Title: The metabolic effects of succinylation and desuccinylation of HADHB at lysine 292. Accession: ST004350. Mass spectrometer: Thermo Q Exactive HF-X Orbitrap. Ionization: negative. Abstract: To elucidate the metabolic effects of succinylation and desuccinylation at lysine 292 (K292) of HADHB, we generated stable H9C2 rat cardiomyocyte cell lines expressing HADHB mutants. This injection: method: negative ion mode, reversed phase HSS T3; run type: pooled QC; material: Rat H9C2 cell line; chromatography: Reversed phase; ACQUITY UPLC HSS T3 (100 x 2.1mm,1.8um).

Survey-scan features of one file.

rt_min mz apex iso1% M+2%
1.14 158.9242 1.3e6 - -
1.15 189.0332 6.3e6 - -
1.15 172.0200 6.1e6 - -
1.15 545.9792 5.8e6 - -
1.15 147.0292 5.6e6 - -
1.15 228.0634 5.4e6 - -
1.15 111.0074 5.4e6 - -
1.15 362.0504 4.5e6 - -
1.15 481.9757 4.4e6 - -
1.15 126.9973 4.2e6 - -
1.15 78.9556 4.2e6 - -
1.15 146.0269 3.9e6 - -
1.15 482.9598 3.7e6 - -
1.15 166.0080 3.2e6 - -
1.15 76.5181 2.8e6 - -
1.15 98.9633 2.8e6 - -
1.15 110.9747 1.8e6 - -
1.15 260.0238 1.8e6 - -
1.16 135.0302 6.0e6 - -
1.16 115.0024 5.5e6 - -
1.16 122.0235 5.1e6 - -
1.16 216.9182 4.7e6 - -
1.16 633.1291 4.2e6 - -
1.16 167.0205 4.0e6 - -
1.16 372.1053 3.7e6 - -
1.16 466.0125 2.6e6 - -
1.16 174.0400 2.4e6 - -
1.16 154.9177 2.4e6 - -
1.16 208.0281 2.3e6 - -
1.16 110.0236 1.6e6 - -
1.17 206.0201 6.1e6 - -
1.17 238.0248 4.5e6 - -
1.17 247.9939 3.9e6 - -
1.17 412.1164 3.8e6 - -
1.17 333.0942 3.6e6 - -
1.17 185.9929 3.6e6 - -
1.17 448.0103 3.1e6 - -
1.17 118.0286 2.8e6 - -
1.19 288.0050 5.4e6 - -
1.19 228.0018 2.9e6 - -
1.19 576.8018 2.3e6 - -
1.19 567.9596 1.9e6 - -
1.20 235.1072 4.5e6 - -
1.20 337.0425 2.8e6 - -
1.20 454.8006 2.1e6 - -
1.20 173.1071 1.8e6 - -
1.21 136.1238 4.6e6 - -
1.21 334.8416 3.2e6 - -
1.21 270.8451 2.9e6 - -
1.21 272.8415 2.8e6 - -
1.21 131.0835 2.2e6 - -
1.21 164.8350 2.1e6 - -
1.21 252.9040 2.0e6 - -
1.21 514.8004 2.0e6 - -
1.21 330.7996 2.0e6 - -
1.21 390.8030 1.8e6 - -
1.21 321.1222 1.7e6 - -
1.21 190.0710 1.7e6 - -
1.21 396.8422 1.6e6 - -
1.21 295.0501 1.3e6 - -
1.22 195.0893 3.8e6 - -
1.22 303.0502 2.7e6 - -
1.22 290.2070 2.5e6 - -
1.22 257.0893 2.4e6 - -
1.22 283.1624 2.4e6 - -
1.22 116.0342 2.4e6 - -
1.22 392.8003 2.2e6 - -
1.22 452.8029 2.0e6 - -
1.22 242.1005 1.9e6 - -
1.22 292.1403 1.8e6 - -
1.22 328.8032 1.7e6 - -
1.22 197.0863 1.4e6 - -
1.22 115.0582 1.3e6 - -
1.22 305.0482 1.2e6 - -
1.22 88.9869 9.0e5 - -
1.24 190.0423 2.3e6 - -
1.24 320.0574 1.5e6 - -
1.24 483.9806 1.2e6 - -
1.24 328.1157 1.1e6 - -
1.24 232.9016 6.9e5 - -
1.25 365.0496 1.0e6 - -
1.26 148.9790 1.1e6 - -
1.26 168.9898 9.8e5 - -
1.26 308.0044 9.1e5 - -
1.26 522.9525 8.9e5 - -
1.26 97.2193 7.9e5 - -
1.27 171.0268 3.2e6 - -
1.27 208.9822 2.3e6 - -
1.27 201.0379 1.7e6 - -
1.27 588.0734 8.7e5 - -
1.27 89.0426 5.5e5 - -
1.27 153.0216 5.2e5 - -
1.29 146.9824 3.8e6 - -
1.29 289.0084 3.7e6 - -
1.29 96.9758 3.4e6 - -
1.29 170.0229 3.3e6 - -
1.29 613.1436 1.7e6 - -
1.29 129.0908 1.2e6 - -
1.29 242.0791 9.2e5 - -
1.29 187.9899 6.8e5 - -
1.29 96.9813 6.5e5 - -
1.30 263.0431 2.1e6 - -
1.30 579.0245 2.0e6 - -
1.30 201.1236 1.1e6 - -
1.30 401.0164 8.1e5 - -
1.30 404.9985 7.8e5 - -
1.30 576.9059 7.2e5 - -
1.31 281.0358 6.3e6 - -
1.31 130.0496 3.0e6 - -
1.31 238.0245 2.3e6 - -
1.31 300.0254 2.0e6 - -
1.31 353.0044 9.3e5 - -
1.31 149.0457 9.1e5 - -
1.31 173.0081 9.0e5 - -
1.31 256.8767 6.8e5 - -
1.31 80.9623 5.1e5 - -
1.33 218.1028 5.5e6 - -
1.33 318.0615 5.1e6 - -
1.33 360.0705 4.9e6 - -
1.33 246.0163 4.3e6 - -
1.33 380.0606 3.0e6 - -
1.33 340.0409 1.0e6 - -
1.33 247.0387 9.3e5 - -
1.33 225.1117 6.8e5 - -
1.34 161.0445 6.1e6 - -
1.34 212.0895 5.4e6 - -
1.34 130.0909 2.6e6 - -
1.34 643.1144 1.4e6 - -
1.34 321.1222 1.3e6 - -
1.34 332.0493 8.3e5 - -
1.34 168.9983 8.2e5 - -
1.34 141.0093 6.6e5 - -
1.34 215.1392 5.8e5 - -
1.34 98.9480 5.4e5 - -
1.34 140.0345 5.2e5 - -
1.34 145.0860 5.1e5 - -
1.34 112.9981 4.9e5 - -
1.35 174.0222 2.4e6 - -
1.35 137.1352 1.3e6 - -
1.35 307.0510 1.1e6 - -
1.35 156.9141 7.6e5 - -
1.35 119.0378 6.3e5 - -
1.35 209.9990 5.7e5 - -
1.36 224.1076 4.7e6 - -
1.36 305.0528 2.5e6 - -
1.36 137.0344 1.8e6 - -
1.36 271.9997 1.1e6 - -
1.36 162.1074 1.0e6 - -
1.36 370.0056 7.8e5 - -
1.36 157.0761 6.6e5 - -
1.36 478.8234 6.5e5 - -
1.36 274.8386 6.0e5 - -
1.36 109.0284 4.9e5 - -
1.36 141.0288 4.5e5 - -
1.38 219.0762 4.0e6 17 -
1.38 219.1333 3.0e6 - -
1.38 144.0652 1.7e6 - -
1.38 231.9806 1.0e6 - -
1.38 277.0338 8.0e5 - -
1.38 185.0428 6.3e5 - -
1.38 294.0932 6.2e5 - -
1.38 108.0443 4.6e5 - -
1.39 209.0597 1.1e6 - -
1.39 187.1073 8.7e5 - -
1.39 293.9809 8.3e5 - -
1.39 152.0015 5.1e5 - -
1.39 233.9777 4.8e5 - -
1.39 225.0615 4.6e5 - -
1.39 154.0501 4.3e5 - -
1.40 159.0292 3.2e6 - -
1.40 283.0676 2.6e6 - -
1.40 129.0184 2.5e6 - -
1.40 128.0399 5.9e5 - -
1.41 182.0454 8.2e5 - -
1.41 254.9017 5.9e5 - -
1.42 96.9782 1.1e6 - -
1.42 236.8658 9.3e5 - -
1.42 633.1291 8.2e5 - -
1.42 392.1197 6.6e5 - -
1.42 387.0260 6.5e5 - -
1.42 266.0054 4.6e5 - -
1.44 234.8685 1.3e6 - -
1.44 163.0756 6.9e5 - -
1.44 412.8814 6.5e5 - -
1.44 197.8073 6.2e5 - -
1.44 195.8102 6.0e5 - -
1.44 310.8632 5.5e5 - -
1.45 305.0222 1.7e6 - -
1.46 118.9682 3.6e6 - -
1.46 236.9306 1.9e6 - -
1.46 160.0428 1.3e6 - -
1.46 340.9149 6.5e5 - -
1.46 156.9318 5.6e5 - -
1.46 173.1174 5.5e5 - -
1.46 332.7980 4.9e5 - -
1.46 208.8445 4.6e5 - -
1.47 203.0485 5.3e6 - -
1.47 344.0750 2.3e6 - -
1.47 282.9572 1.7e6 - -
1.47 178.9621 1.6e6 - -
